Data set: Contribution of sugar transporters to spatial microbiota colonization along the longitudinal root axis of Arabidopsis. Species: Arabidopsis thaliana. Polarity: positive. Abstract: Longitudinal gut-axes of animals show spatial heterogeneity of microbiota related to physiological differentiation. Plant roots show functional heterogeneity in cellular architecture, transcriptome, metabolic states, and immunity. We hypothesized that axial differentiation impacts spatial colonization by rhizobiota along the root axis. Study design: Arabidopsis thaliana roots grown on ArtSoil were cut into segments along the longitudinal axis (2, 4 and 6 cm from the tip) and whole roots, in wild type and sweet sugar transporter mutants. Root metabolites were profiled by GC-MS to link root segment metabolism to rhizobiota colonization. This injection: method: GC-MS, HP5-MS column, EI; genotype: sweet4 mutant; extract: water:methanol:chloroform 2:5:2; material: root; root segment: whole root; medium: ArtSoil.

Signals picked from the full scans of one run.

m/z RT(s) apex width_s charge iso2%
240.0 774 3.9e3 2 - -
232.1 774 2.3e4 2 1 10
183.1 774 1.3e4 2 - -
117.1 774 1.2e4 2 - -
98.0 774 1.1e4 2 - -
188.1 774 1.1e4 2 - -
218.1 774 1.1e4 2 - -
316.1 774 9.0e3 2 1 20
144.0 774 7.7e3 2 - -
301.1 774 7.3e3 2 - -
273.1 774 7.2e3 2 - -
114.0 774 7.0e3 2 - -
86.0 774 5.2e3 2 - -
202.0 774 4.6e3 2 - -
197.0 774 4.5e3 2 - -
226.1 774 4.2e3 2 - -
190.1 774 4.1e3 2 - -
118.0 774 3.8e3 2 - -
80.0 774 3.8e3 2 - -
209.1 774 3.1e3 2 - -
283.1 774 3.1e3 2 1 27
279.1 774 3.0e3 2 1 -
82.1 774 2.9e3 2 - -
302.1 774 2.8e3 2 - -
110.0 774 6.8e3 2 - -
146.1 774 6.5e3 5 - -
203.1 774 3.1e3 2 - -
165.0 774 2.9e3 3 - -
271.1 774 2.7e3 3 - -
129.0 775 2.4e4 2 - -
221.1 775 6.3e3 3 - -
307.1 775 3.5e3 2 - -
299.0 775 2.9e3 2 - -
292.2 775 1.3e4 2 1 9
306.1 775 7.8e3 2 - -
288.1 775 7.1e3 2 1 -
171.1 775 5.4e3 3 - -
243.1 775 3.7e3 2 - -
275.2 775 2.3e4 2 1 -
272.1 775 5.3e3 2 - -
89.0 775 4.3e3 3 - -
244.1 775 4.2e3 2 - -
348.2 777 3.5e3 2 1 19
97.1 778 1.8e4 2 - -
231.1 778 1.1e4 2 - -
99.1 778 5.0e3 3 - -
220.0 778 2.8e3 3 - -
277.1 778 1.2e4 2 - -
189.0 778 1.1e4 2 - -
321.1 778 8.7e3 2 1 16
257.1 778 5.4e3 4 - -
83.1 778 5.2e3 3 - -
161.0 778 4.2e3 2 - -
143.0 778 4.2e3 3 - -
123.1 778 3.5e3 2 - -
305.1 778 2.8e3 3 - -
96.0 778 2.8e3 3 - -
160.0 778 1.7e4 2 - -
102.1 778 1.4e4 2 - -
128.1 778 1.2e4 2 - -
258.1 778 7.6e3 2 - -
144.1 778 5.6e3 2 - -
191.0 778 5.1e3 3 - -
82.0 778 3.4e3 2 - -
162.0 778 3.0e3 2 - -
137.1 778 2.8e3 3 - -
180.1 778 2.8e3 3 - -
81.0 778 2.7e3 3 - -
230.1 778 1.6e4 2 - -
362.2 778 1.6e4 2 1 18
146.1 778 6.1e3 2 - -
233.1 778 3.2e3 3 - -
154.1 778 3.1e3 2 - -
245.1 779 7.2e3 2 - -
232.1 779 5.8e3 3 - -
204.0 779 5.8e3 3 - -
345.1 779 1.5e4 1 1 18
255.1 779 1.2e4 2 1 -
360.1 779 3.8e3 2 - -
259.1 780 6.6e3 4 - -
307.1 780 6.0e3 2 1 -
319.1 780 5.4e3 2 - -
112.0 781 3.6e3 2 - -
114.1 781 2.7e4 2 - -
86.1 781 1.2e4 2 - -
72.1 781 9.6e3 3 - -
84.1 781 9.3e3 2 - -
98.0 781 8.8e3 2 - -
267.1 781 8.7e3 2 1 13
70.1 781 6.7e3 3 - -
224.0 781 6.2e3 2 1 14
139.0 781 6.2e3 2 - -
252.0 781 4.6e3 2 1 15
236.0 781 5.6e3 1 1 16
272.1 782 5.8e3 3 - -
117.0 782 1.1e4 2 - -
143.0 782 1.0e4 2 - -
203.0 782 3.3e3 2 - -
129.0 782 2.7e4 2 - -
189.0 782 2.2e4 2 1 -
103.0 782 1.6e4 2 1 -
133.0 782 1.5e4 2 - -
243.1 782 1.2e4 2 - -
161.0 782 7.7e3 2 1 -
171.0 782 6.6e3 2 - -
116.0 782 6.0e3 2 - -
142.0 782 6.0e3 2 - -
245.1 782 4.4e3 2 - -
317.1 782 4.3e3 1 1 -
81.0 782 4.1e3 2 - -
231.0 782 3.4e3 2 - -
159.0 782 3.1e3 2 - -
177.0 782 2.8e3 2 - -
115.0 782 5.4e3 4 - -
273.1 782 3.7e3 2 - -
244.1 783 6.4e3 2 - -
128.0 783 1.1e4 2 - -
170.1 783 3.6e3 2 - -
362.2 783 3.6e3 2 1 22
242.2 784 6.4e3 2 - -
207.0 784 6.5e3 2 - -
295.1 784 4.8e3 2 - -
281.0 784 3.8e3 2 - -
221.1 785 1.3e4 2 1 17
319.1 785 3.7e3 2 - -
173.1 785 6.4e3 2 - -
191.0 785 6.2e3 2 - -
157.0 785 4.6e3 2 - -
269.1 786 3.3e3 2 - -
159.0 787 2.9e3 3 - -
197.1 788 4.1e3 6 - -
299.0 793 7.0e3 2 1 -
190.1 795 2.0e4 2 - -
221.1 795 8.5e3 2 1 16
139.0 795 1.7e4 2 - -
304.1 795 1.4e4 2 - -
329.1 795 1.4e4 2 - -
113.0 795 1.4e4 2 - -
230.1 795 1.3e4 2 - -
200.1 795 1.1e4 2 - -
245.1 795 1.1e4 2 - -
132.0 795 9.6e3 2 - -
202.1 795 9.5e3 2 - -
214.1 795 7.9e3 2 - -
346.2 795 7.6e3 2 - -
305.1 795 7.1e3 2 - -
306.1 795 6.7e3 2 - -
244.1 795 6.2e3 2 - -
260.1 795 6.1e3 2 - -
255.1 795 6.1e3 2 - -
112.0 795 6.0e3 2 - -
212.1 795 5.7e3 2 - -
246.1 795 5.1e3 2 - -
231.1 795 4.8e3 2 - -
331.2 795 4.4e3 2 - -
215.1 795 4.3e3 2 - -
84.0 795 4.2e3 2 - -
257.1 795 3.8e3 2 - -
256.1 795 2.7e3 2 - -
219.1 795 2.6e4 2 1 -
344.2 795 2.2e4 1 - -
191.1 795 2.2e4 2 1 10
345.2 795 1.9e4 1 - -
243.1 795 1.8e4 3 - -
332.2 795 1.6e4 2 1 18
211.1 795 1.6e4 1 - -
301.1 795 1.2e4 2 1 21
115.0 795 1.2e4 3 - -
419.2 795 1.2e4 1 1 21
72.1 795 1.1e4 2 - -
434.2 795 8.1e3 2 1 25
291.1 795 7.7e3 2 - -
330.1 795 6.0e3 2 - -
119.0 795 5.7e3 3 1 14
422.2 795 5.5e3 2 1 20
288.1 795 5.4e3 2 - -
161.0 795 4.7e3 3 - -
347.2 795 4.6e3 2 1 -
201.0 795 4.6e3 2 - -
135.0 795 4.3e3 2 - -
163.0 795 3.3e3 2 1 -
213.1 795 3.2e3 2 - -
177.0 795 2.7e3 3 - -
277.1 796 2.0e4 2 1 19
175.1 796 6.0e3 3 - -
98.0 796 3.5e3 3 - -
292.1 796 2.8e3 2 - -
100.0 796 2.6e4 3 - -
160.0 796 1.5e4 2 - -
142.0 796 1.3e4 2 - -
114.0 796 1.2e4 2 - -
143.0 796 1.1e4 2 - -
145.1 796 8.0e3 3 - -
99.0 796 7.6e3 2 - -
159.0 796 6.2e3 3 - -
86.0 796 4.2e3 4 - -
65.0 796 4.1e3 2 - -
141.1 796 3.7e3 3 - -
89.0 796 2.7e4 2 - -
76.0 796 2.6e4 2 - -
185.1 796 2.0e4 2 - -
118.0 796 1.9e4 2 - -
78.0 796 1.6e4 4 - -
153.0 796 1.6e4 2 - -
93.1 796 1.5e4 2 - -
91.0 796 1.5e4 2 - -
63.0 796 1.3e4 2 - -
88.0 796 9.3e3 2 - -
140.0 796 9.0e3 2 - -
90.0 796 8.1e3 2 - -
87.0 796 7.3e3 2 - -
144.0 796 7.3e3 3 - -
62.0 796 6.7e3 2 - -
61.0 796 3.7e3 3 - -
64.0 796 6.9e3 2 - -
170.1 796 5.8e3 3 - -
80.0 796 4.3e3 3 - -
174.1 797 1.9e4 2 - -
257.1 798 6.8e3 2 1 -
271.2 802 3.6e3 2 1 -
295.1 803 5.6e3 2 - -
305.1 803 6.9e3 2 - -
306.1 804 2.7e3 2 - -
189.0 805 3.9e3 3 - -
319.1 805 3.7e3 2 1 -
333.1 805 3.5e3 2 - -
205.1 805 1.8e4 2 1 -
217.0 805 1.5e4 3 - -
394.2 805 6.4e3 2 1 17
117.0 805 2.2e4 3 1 -
116.0 806 1.1e4 2 - -
161.0 806 5.3e3 2 1 -
146.1 808 4.5e3 6 - -
259.1 809 1.4e4 2 1 15
349.2 809 1.0e4 3 1 17
187.0 810 3.6e3 3 - -
186.1 810 1.2e4 2 - -
277.1 811 6.6e3 2 - -
293.1 811 1.7e4 2 - -
294.1 811 8.3e3 2 1 9
319.1 811 2.8e4 2 1 17
307.1 811 2.5e4 2 1 15
191.1 811 1.4e4 3 1 -
393.2 811 1.1e4 2 - -
511.3 811 7.4e3 2 1 -
306.1 811 7.3e3 2 - -
379.1 811 4.0e3 2 - -
189.0 811 2.4e4 2 - -
305.1 811 1.2e4 2 - -
322.1 811 6.9e3 2 1 17
421.2 811 5.5e3 2 1 -
266.1 812 5.4e3 2 - -
211.0 812 1.8e4 3 - -
256.0 812 1.3e4 1 - -
373.1 812 9.2e3 1 1 18
225.0 812 6.6e3 2 - -
389.1 812 5.8e3 1 1 16
193.0 812 4.2e3 2 1 -
283.0 812 3.3e3 2 1 -
313.0 812 3.1e3 1 - -
445.2 812 2.5e4 1 1 21
370.1 812 2.4e4 1 1 15
387.1 812 1.4e4 1 1 -
341.1 812 1.0e4 2 1 26
241.0 812 8.8e3 3 - -
328.1 812 8.7e3 1 - -
314.1 812 6.6e3 2 - -
285.0 812 6.5e3 2 1 17
226.0 812 2.9e3 3 - -
195.0 812 3.5e3 1 - -
186.0 813 4.6e3 2 - -
84.0 813 1.5e4 2 - -
183.1 813 1.1e4 2 - -
259.1 813 9.2e3 2 - -
70.0 813 7.9e3 2 - -
118.0 813 7.6e3 2 - -
160.0 813 6.3e3 2 - -
87.0 813 5.9e3 3 - -
153.1 813 5.6e3 2 - -
161.0 813 4.8e3 2 - -
212.0 813 4.6e3 3 - -
176.0 813 3.6e3 2 - -
88.0 813 3.3e3 2 - -
260.0 813 3.2e3 2 - -
146.1 814 2.8e4 2 - -
258.1 814 2.5e4 2 - -
83.1 814 2.5e4 2 - -
231.1 814 2.2e4 2 - -
140.1 814 2.2e4 2 - -
101.0 814 2.1e4 4 - -
113.0 814 2.0e4 2 - -
173.1 814 2.0e4 2 - -
172.0 814 2.0e4 2 - -
112.1 814 1.8e4 2 - -
144.1 814 1.8e4 2 - -
221.1 814 1.8e4 2 1 16
344.2 814 1.7e4 2 - -
134.0 814 1.7e4 4 - -
174.1 814 1.2e4 2 - -
202.1 814 1.2e4 2 - -
102.0 814 1.1e4 2 - -
61.0 814 1.1e4 2 1 -
86.1 814 1.0e4 2 - -
200.1 814 9.3e3 2 - -
167.0 814 9.2e3 2 - -
141.1 814 9.0e3 2 - -
214.1 814 8.7e3 2 - -
98.0 814 8.7e3 2 - -
213.1 814 8.4e3 2 - -
85.0 814 7.2e3 3 - -
190.1 814 7.0e3 2 - -
99.1 814 6.7e3 3 - -
119.0 814 6.7e3 3 - -
215.1 814 6.4e3 3 - -
162.1 814 6.4e3 2 - -
71.1 814 5.9e3 4 - -
90.1 814 5.9e3 2 - -
89.0 814 5.6e3 5 - -
329.1 814 5.5e3 3 - -
239.1 814 4.9e3 2 - -
240.1 814 4.7e3 2 - -
304.1 814 4.2e3 2 - -
168.0 814 3.9e3 2 - -
201.1 814 3.5e3 2 - -
82.0 814 3.5e3 2 - -
68.0 814 2.9e3 2 - -
276.1 814 2.9e3 2 - -
291.1 814 1.2e4 2 - -
135.0 814 8.8e3 3 - -
91.0 814 5.2e3 2 - -
151.0 814 4.5e3 3 - -
187.1 814 4.4e3 2 - -
330.1 814 3.8e3 3 - -
97.0 814 3.5e3 4 - -
110.0 814 3.2e3 4 - -
137.0 814 2.9e3 2 - -
345.2 814 9.2e3 2 - -
255.1 814 6.1e3 2 - -
271.1 814 4.6e3 2 - -
177.0 814 3.6e3 2 - -
185.0 814 3.5e3 3 - -
170.0 814 3.3e3 3 - -
111.0 814 3.1e3 3 - -
242.0 814 2.9e3 4 - -
105.0 814 8.2e3 2 - -
163.0 814 7.2e3 2 - -
175.0 814 4.8e3 3 - -
143.1 814 1.3e4 3 - -
169.0 814 1.2e4 2 - -
331.1 814 7.6e3 2 1 -
317.1 814 7.0e3 4 - -
318.1 814 6.7e3 2 - -
81.0 815 3.4e3 3 - -
435.2 815 3.1e3 2 1 22
277.1 817 5.3e3 2 1 23
333.1 817 8.4e3 2 1 16
307.1 817 7.9e3 2 - -
152.0 819 6.5e3 2 - -
201.1 821 4.7e3 2 - -
317.1 821 6.8e3 2 1 26
295.1 821 1.4e4 2 1 10
251.0 821 2.9e3 2 - -
247.1 821 1.4e4 2 1 12
221.1 821 5.9e3 2 - -
220.0 821 4.3e3 2 - -
146.1 822 6.0e3 5 - -
257.1 822 1.2e4 3 1 20
188.1 822 1.1e4 2 - -
189.0 822 7.3e3 3 - -
172.0 822 3.6e3 3 - -
299.1 822 1.2e4 2 1 23
333.1 822 6.0e3 2 1 -
314.1 822 3.0e3 2 - -
315.1 822 2.7e3 2 1 -
174.1 823 3.8e3 4 - -
276.1 825 6.5e3 2 - -
205.1 825 7.9e3 3 1 -
277.1 825 5.6e3 2 - -
307.1 825 7.8e3 2 1 -
305.1 825 6.7e3 2 - -
118.0 828 7.7e3 2 - -
204.0 828 5.0e3 2 - -
280.1 828 4.8e3 2 - -
309.1 828 4.3e3 2 1 -
91.1 829 1.8e4 2 - -
93.1 829 1.5e4 2 - -
94.0 829 1.1e4 2 - -
65.0 829 1.0e4 2 - -
92.0 829 3.8e3 2 - -
119.0 829 7.4e3 2 - -
107.0 830 8.8e3 3 - -
228.1 830 4.2e3 2 - -
115.0 830 4.9e3 3 - -
186.0 830 3.8e3 2 - -
82.0 830 3.4e3 2 - -
216.0 830 2.9e3 3 - -
128.1 831 2.1e4 2 - -
244.1 831 2.1e4 2 - -
258.1 831 1.1e4 2 - -
172.1 831 8.0e3 2 - -
